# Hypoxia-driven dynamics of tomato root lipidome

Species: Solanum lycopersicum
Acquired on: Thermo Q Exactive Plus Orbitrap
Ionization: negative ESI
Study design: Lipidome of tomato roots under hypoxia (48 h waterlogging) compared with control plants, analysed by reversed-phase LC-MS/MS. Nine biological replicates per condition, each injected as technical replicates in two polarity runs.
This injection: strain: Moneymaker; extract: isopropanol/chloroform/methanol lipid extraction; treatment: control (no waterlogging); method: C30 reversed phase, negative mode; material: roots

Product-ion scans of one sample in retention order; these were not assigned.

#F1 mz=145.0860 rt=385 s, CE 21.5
(116.927 42)
(116.919 77)
(115.919 999)
(101.932 83)
(100.932 823)
(99.924 71)
(70.998 49)

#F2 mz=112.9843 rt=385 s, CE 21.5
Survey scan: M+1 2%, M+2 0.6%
(112.984 95)
(68.994 999)

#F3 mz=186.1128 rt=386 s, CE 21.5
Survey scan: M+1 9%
(186.113 999)
(158.892 110)
(142.897 47)
(141.904 40)
(125.096 579)

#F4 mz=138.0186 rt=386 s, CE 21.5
(138.018 999)
(108.020 118)
(103.900 49)
(94.036 52)
(76.005 38)
(70.963 232)
(53.959 44)
(51.080 40)

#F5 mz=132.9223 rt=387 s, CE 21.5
(132.922 205)
(116.920 40)
(115.919 999)
(100.932 90)

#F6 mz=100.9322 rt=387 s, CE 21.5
(100.932 999)
(70.349 17)
(70.345 12)

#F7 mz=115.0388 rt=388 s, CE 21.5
(99.924 999)
(97.930 103)
(68.994 54)

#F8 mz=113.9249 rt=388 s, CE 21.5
(113.925 999)
(97.930 107)
(71.066 19)
(71.062 26)
(69.998 141)
(68.994 188)
(59.090 9)

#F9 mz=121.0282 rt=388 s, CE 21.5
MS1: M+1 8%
(121.028 999)
(94.028 38)
(78.106 20)

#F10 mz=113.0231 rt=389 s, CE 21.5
(68.994 999)

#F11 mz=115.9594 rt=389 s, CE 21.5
(115.960 50)
(99.924 999)
(70.368 109)

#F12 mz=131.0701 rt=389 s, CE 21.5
(131.070 127)
(113.925 999)
(99.924 492)
(98.938 84)
(87.044 244)
(85.064 120)

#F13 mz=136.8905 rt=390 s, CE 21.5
(136.891 999)
(93.033 88)
(70.917 15)
(54.922 12)

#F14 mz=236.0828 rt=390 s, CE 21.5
(236.083 259)
(178.040 999)
(176.025 674)
(174.008 194)
(145.930 132)
(107.925 144)
(103.919 313)
(91.930 142)
(51.945 91)

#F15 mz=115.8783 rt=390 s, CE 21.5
(115.878 59)
(99.924 999)
(70.500 171)

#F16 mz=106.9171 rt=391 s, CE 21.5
(106.917 999)
(89.924 402)
(71.178 522)
(71.175 516)
(71.169 678)

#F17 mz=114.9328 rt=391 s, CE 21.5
(114.933 999)
(99.924 813)
(97.930 97)
(68.994 61)

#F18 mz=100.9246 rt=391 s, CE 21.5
(100.932 999)
(100.925 308)
(100.899 6)
(99.924 327)

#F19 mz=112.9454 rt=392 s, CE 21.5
(68.994 999)

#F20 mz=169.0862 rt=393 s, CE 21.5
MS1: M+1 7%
(169.086 373)
(125.096 999)
(125.059 56)
(71.049 71)

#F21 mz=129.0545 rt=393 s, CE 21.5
(129.055 407)
(101.023 262)
(99.925 999)
(85.028 597)
(75.924 184)
(70.998 474)
(70.994 673)

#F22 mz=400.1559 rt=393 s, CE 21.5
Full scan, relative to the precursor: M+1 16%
(355.158 999)
(326.797 61)
(144.922 399)
(115.919 410)
(100.932 155)
(99.924 695)
(66.889 45)

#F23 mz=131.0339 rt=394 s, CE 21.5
(131.034 151)
(113.925 999)
(99.924 334)
(98.938 44)
(87.044 242)
(85.064 66)
(59.012 48)

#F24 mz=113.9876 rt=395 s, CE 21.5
(113.988 193)
(97.930 416)
(69.998 818)
(68.994 999)

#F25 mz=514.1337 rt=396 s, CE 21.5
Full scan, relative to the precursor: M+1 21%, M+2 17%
(373.378 107)
(355.159 719)
(200.858 931)
(199.851 727)
(123.078 104)
(116.927 128)
(99.924 999)
(97.936 94)
(97.918 93)
(77.954 119)

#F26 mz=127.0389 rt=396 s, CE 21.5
(127.039 392)
(96.032 200)
(83.049 933)
(71.029 999)

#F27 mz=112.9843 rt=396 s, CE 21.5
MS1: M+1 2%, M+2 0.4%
(112.984 102)
(68.994 999)

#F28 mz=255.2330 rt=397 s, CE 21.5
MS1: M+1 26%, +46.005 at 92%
(255.233 999)
(74.109 16)

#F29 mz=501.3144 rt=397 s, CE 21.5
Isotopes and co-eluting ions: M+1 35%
(501.314 999)
(474.906 20)
(463.773 20)
(233.131 20)
(71.951 20)
(53.016 22)

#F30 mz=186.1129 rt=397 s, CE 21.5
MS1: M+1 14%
(186.113 999)
(158.892 122)
(142.897 77)
(125.096 607)
(70.965 153)
